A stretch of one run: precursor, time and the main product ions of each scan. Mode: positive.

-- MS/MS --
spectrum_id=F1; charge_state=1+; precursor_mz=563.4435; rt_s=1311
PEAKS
	57.0708[796]
	71.0863[395]
	95.0858[612]
	103.0403[373]
	107.0500[434]
	209.1168[1000]
	214.8835[377]

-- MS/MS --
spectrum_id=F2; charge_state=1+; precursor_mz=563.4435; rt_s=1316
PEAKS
	57.0708[1000]
	71.0864[552]
	95.0862[708]
	109.1017[646]
	121.1016[414]
	128.8866[417]
	209.1177[801]
	304.2029[428]
	384.2611[433]
	400.0329[415]

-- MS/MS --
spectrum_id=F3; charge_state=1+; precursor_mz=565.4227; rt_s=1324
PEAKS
	57.0708[686]
	69.0704[343]
	71.0862[301]
	89.0607[353]
	95.0857[339]
	282.2789[782]
	310.3097[1000]
	402.8035[334]
	428.4648[339]
	477.4105[318]

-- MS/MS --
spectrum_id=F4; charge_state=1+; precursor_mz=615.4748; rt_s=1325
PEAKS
	84.9117[712]
	89.0605[1000]
	177.8483[542]
	216.9443[634]
	423.3303[496]
	434.0783[558]

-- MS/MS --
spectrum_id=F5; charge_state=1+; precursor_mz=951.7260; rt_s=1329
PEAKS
	67.0553[1000]
	146.1087[520]
	194.7967[574]
	292.1581[556]
	347.2005[598]
	369.4521[521]
	450.9621[534]
	732.0378[571]

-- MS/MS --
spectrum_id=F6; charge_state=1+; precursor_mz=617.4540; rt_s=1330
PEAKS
	51.9302[286]
	57.0708[377]
	86.0968[1000]
	86.9093[343]
	293.1119[313]
	336.1519[360]
	546.3315[303]

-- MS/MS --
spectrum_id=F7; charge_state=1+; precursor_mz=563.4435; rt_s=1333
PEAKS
	55.0551[206]
	57.0707[505]
	67.0552[249]
	69.0708[291]
	107.0498[1000]
	108.0530[222]
	149.0595[424]
	209.1178[259]
	239.8259[181]
	350.8937[214]

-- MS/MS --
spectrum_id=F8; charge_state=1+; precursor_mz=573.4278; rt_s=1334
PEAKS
	81.0701[872]
	276.8347[841]
	416.2547[1000]
	417.1167[870]
	434.7993[767]
	442.0227[903]

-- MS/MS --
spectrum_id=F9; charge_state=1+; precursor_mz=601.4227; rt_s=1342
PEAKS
	81.0705[1000]
	89.0604[880]
	95.0862[742]
	270.9224[455]

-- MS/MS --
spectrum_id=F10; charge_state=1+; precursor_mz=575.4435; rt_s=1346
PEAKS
	74.0939[780]
	78.0217[787]
	111.9432[805]
	519.0058[1000]

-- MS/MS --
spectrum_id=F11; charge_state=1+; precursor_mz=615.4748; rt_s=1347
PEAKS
	57.0708[391]
	84.9118[439]
	89.0603[1000]
	89.8873[386]
	133.0860[467]
	166.9594[406]
	166.9760[395]
	344.1660[467]
	459.2360[430]
	460.3431[445]

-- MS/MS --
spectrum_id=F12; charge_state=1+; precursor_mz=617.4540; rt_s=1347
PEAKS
	57.0705[455]
	86.0968[1000]
	95.0860[331]
	226.8134[353]
	380.6742[416]
	575.4656[384]

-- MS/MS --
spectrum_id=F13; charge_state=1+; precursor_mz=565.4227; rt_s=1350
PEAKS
	57.0708[906]
	71.0864[739]
	85.1017[530]
	89.0604[781]
	95.0859[720]
	96.9209[561]
	128.1702[640]
	282.2789[750]
	310.3105[1000]
	343.3345[586]

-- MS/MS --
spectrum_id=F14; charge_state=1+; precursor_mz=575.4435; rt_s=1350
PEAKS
	67.0559[768]
	128.0063[828]
	162.9929[774]
	220.1182[923]
	281.1703[898]
	292.8696[1000]

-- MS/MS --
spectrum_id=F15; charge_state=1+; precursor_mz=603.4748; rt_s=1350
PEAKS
	57.0706[577]
	67.0551[826]
	69.0707[556]
	79.0550[599]
	81.0706[1000]
	83.0862[759]
	95.0862[793]
	97.1020[659]
	262.2523[856]
	263.2559[794]

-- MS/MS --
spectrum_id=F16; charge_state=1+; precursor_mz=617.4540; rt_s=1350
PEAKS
	70.7418[49]
	71.2428[1000]
	78.0842[52]
	86.0971[133]
	97.7045[165]
	97.7102[55]
	141.3722[47]
	195.3320[55]
	257.7041[51]

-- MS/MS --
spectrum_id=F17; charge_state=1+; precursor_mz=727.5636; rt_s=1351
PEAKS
	81.0708[68]
	95.0862[238]
	147.1163[84]
	161.1321[60]
	191.0678[212]
	341.2080[298]
	359.2188[1000]
	609.9852[57]
	699.1717[59]
	727.5641[141]

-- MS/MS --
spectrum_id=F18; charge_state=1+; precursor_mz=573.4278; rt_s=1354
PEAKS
	63.9117[913]
	105.0699[965]
	107.0840[1000]
	109.0197[862]
	261.0828[915]

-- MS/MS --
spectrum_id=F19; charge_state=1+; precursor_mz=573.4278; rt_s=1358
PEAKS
	80.9491[822]
	84.9217[887]
	87.0394[938]
	127.9812[833]
	354.6931[1000]
	373.9341[956]
	464.7471[949]

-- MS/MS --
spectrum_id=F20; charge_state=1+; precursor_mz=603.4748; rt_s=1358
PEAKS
	55.0552[831]
	57.0707[529]
	67.0551[676]
	69.0706[1000]
	81.0705[936]
	83.0863[685]
	93.0704[478]
	95.0859[783]
	97.1012[565]
	109.1012[563]

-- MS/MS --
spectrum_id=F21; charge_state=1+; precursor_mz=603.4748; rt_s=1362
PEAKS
	55.0551[629]
	67.0550[553]
	69.0706[946]
	81.0705[893]
	83.0861[523]
	95.0859[1000]
	97.1014[756]
	109.1014[732]
	135.1169[400]
	163.1419[355]

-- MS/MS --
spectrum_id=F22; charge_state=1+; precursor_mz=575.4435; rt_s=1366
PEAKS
	57.0708[656]
	69.9124[742]
	95.0860[1000]
	189.1502[729]
	384.4580[857]
	424.8696[753]
	568.2950[823]

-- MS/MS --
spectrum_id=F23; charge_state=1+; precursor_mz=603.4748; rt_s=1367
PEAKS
	55.0551[728]
	57.0707[406]
	67.0548[393]
	69.0707[1000]
	81.0704[581]
	83.0862[985]
	95.0860[737]
	109.1018[637]
	135.1170[444]
	492.7272[363]

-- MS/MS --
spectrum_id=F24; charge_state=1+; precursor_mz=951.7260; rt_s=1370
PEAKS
	67.0548[618]
	70.9454[359]
	71.0862[595]
	81.0703[1000]
	83.0861[621]
	95.0863[769]
	207.8357[430]
	794.5607[539]
	898.1053[509]
	939.3616[551]

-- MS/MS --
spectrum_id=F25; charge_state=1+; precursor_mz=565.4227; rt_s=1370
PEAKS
	57.0709[964]
	71.0864[650]
	81.0707[492]
	95.0861[551]
	170.0120[388]
	238.7867[417]
	244.0467[397]
	282.2790[1000]
	310.3079[592]
	340.0256[465]

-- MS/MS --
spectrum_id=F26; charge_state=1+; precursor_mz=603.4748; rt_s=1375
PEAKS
	55.0550[556]
	67.0550[892]
	69.0706[911]
	81.0707[1000]
	83.0860[887]
	89.0602[464]
	95.0860[966]
	107.0862[537]
	407.9354[460]
	489.1446[418]

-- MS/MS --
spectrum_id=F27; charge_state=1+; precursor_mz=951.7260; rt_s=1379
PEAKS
	67.0550[563]
	81.0704[1000]
	83.0861[505]
	91.0546[466]
	93.0702[551]
	95.0856[625]
	135.1166[459]
	174.0680[422]
	301.2355[419]
	499.1133[434]

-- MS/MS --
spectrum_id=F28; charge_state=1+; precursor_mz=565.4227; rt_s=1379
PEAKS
	55.0552[576]
	57.0707[1000]
	69.0705[464]
	71.0863[566]
	83.0862[686]
	95.0860[744]
	109.1013[545]
	282.2797[813]
	310.3095[785]
	464.4073[389]

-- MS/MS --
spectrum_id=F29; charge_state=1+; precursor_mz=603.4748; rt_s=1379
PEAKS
	55.0551[765]
	57.0708[601]
	67.0550[643]
	69.0709[901]
	81.0705[1000]
	83.0861[777]
	93.0706[363]
	95.0861[995]
	109.1016[565]
	135.1166[365]

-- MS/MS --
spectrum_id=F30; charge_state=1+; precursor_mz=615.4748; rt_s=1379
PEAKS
	57.0708[595]
	89.0605[1000]
	186.0910[534]
	252.1277[567]
	349.9034[506]
	424.4062[546]
	565.0930[579]
	603.8770[618]

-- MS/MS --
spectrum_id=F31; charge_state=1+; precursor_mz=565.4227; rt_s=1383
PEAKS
	57.0708[1000]
	67.0550[596]
	71.0862[457]
	81.0706[840]
	95.0864[684]
	101.8742[461]
	282.2784[928]
	310.3110[877]

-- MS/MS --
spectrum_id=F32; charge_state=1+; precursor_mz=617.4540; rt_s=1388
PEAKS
	59.2937[60]
	71.2393[1000]
	74.8241[53]
	86.0969[146]
	97.7023[102]
	97.7086[104]
	100.2965[53]
	127.9415[55]
	177.2457[51]

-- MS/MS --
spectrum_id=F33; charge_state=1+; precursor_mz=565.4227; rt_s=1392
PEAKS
	57.0708[566]
	82.0499[474]
	109.1016[627]
	180.1152[454]
	231.9762[452]
	245.0998[465]
	251.9758[488]
	282.2796[1000]
	310.3074[687]
	347.0662[484]

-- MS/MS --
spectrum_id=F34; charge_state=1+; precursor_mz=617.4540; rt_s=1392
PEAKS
	55.0552[766]
	69.0704[568]
	83.8873[513]
	86.0969[1000]
	136.1205[466]
	197.1702[519]
	298.3690[546]

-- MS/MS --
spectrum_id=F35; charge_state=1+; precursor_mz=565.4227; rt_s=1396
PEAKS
	57.0708[1000]
	96.0884[422]
	97.1014[436]
	109.1017[410]
	126.8551[417]
	282.2790[617]
	286.1225[440]
	310.3102[762]
	355.1849[393]
	459.2866[391]

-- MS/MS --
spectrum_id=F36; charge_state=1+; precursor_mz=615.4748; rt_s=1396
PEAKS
	57.0707[685]
	67.0550[474]
	71.0863[745]
	85.1018[333]
	89.0603[1000]
	97.1015[365]
	133.0861[438]
	493.9118[435]
	549.4549[402]

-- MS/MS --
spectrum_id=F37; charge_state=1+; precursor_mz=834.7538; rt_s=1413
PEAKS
	67.0549[503]
	69.0706[557]
	71.0863[650]
	81.0706[798]
	91.0580[1000]
	95.0861[838]
	97.1017[415]
	109.1017[703]
	121.1012[415]
	184.0734[516]

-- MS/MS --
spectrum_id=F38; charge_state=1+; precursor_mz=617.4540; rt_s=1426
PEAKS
	81.0703[564]
	86.0969[483]
	153.9730[444]
	247.1294[1000]
	248.1322[772]
	315.3299[531]
	363.1128[481]

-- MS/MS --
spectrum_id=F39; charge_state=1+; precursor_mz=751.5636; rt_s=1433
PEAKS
	82.9108[49]
	86.0970[1000]
	87.1002[102]
	236.0459[45]

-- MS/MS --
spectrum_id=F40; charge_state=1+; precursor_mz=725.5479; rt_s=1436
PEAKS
	60.0565[1000]
	60.0816[105]
	62.9826[64]
	69.0705[41]
	77.9695[91]
	95.0856[46]
	114.9501[34]
	185.9252[39]
	197.9304[38]
	410.0475[48]

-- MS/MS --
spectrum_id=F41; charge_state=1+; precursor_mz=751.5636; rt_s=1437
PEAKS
	86.0970[1000]
	87.1004[127]
	164.0954[55]
	335.1889[58]

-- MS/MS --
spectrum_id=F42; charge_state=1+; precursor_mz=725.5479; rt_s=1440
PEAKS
	60.0565[1000]
	60.0817[174]
	71.0867[47]
	77.9694[60]
	81.0706[65]
	103.0733[47]

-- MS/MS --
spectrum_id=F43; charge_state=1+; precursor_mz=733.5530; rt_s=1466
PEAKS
	55.0188[65]
	57.0708[128]
	71.0864[88]
	73.0292[56]
	74.9907[75]
	85.1018[73]
	102.9853[455]
	120.9955[1000]
	121.9991[63]
	193.0163[72]

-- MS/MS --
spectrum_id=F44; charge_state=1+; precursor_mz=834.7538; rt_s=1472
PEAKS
	91.0575[1000]
	95.0859[522]
	168.9195[411]
	184.0733[594]
	245.1454[422]
	289.1546[438]
	376.2871[455]
	380.3981[421]
	464.3974[395]
	637.4289[475]

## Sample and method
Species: Homo sapiens
Mass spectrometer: Q Exactive Plus
Material: blood plasma
Clinical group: lean, no diabetes
Extract: MTBE/methanol
Project: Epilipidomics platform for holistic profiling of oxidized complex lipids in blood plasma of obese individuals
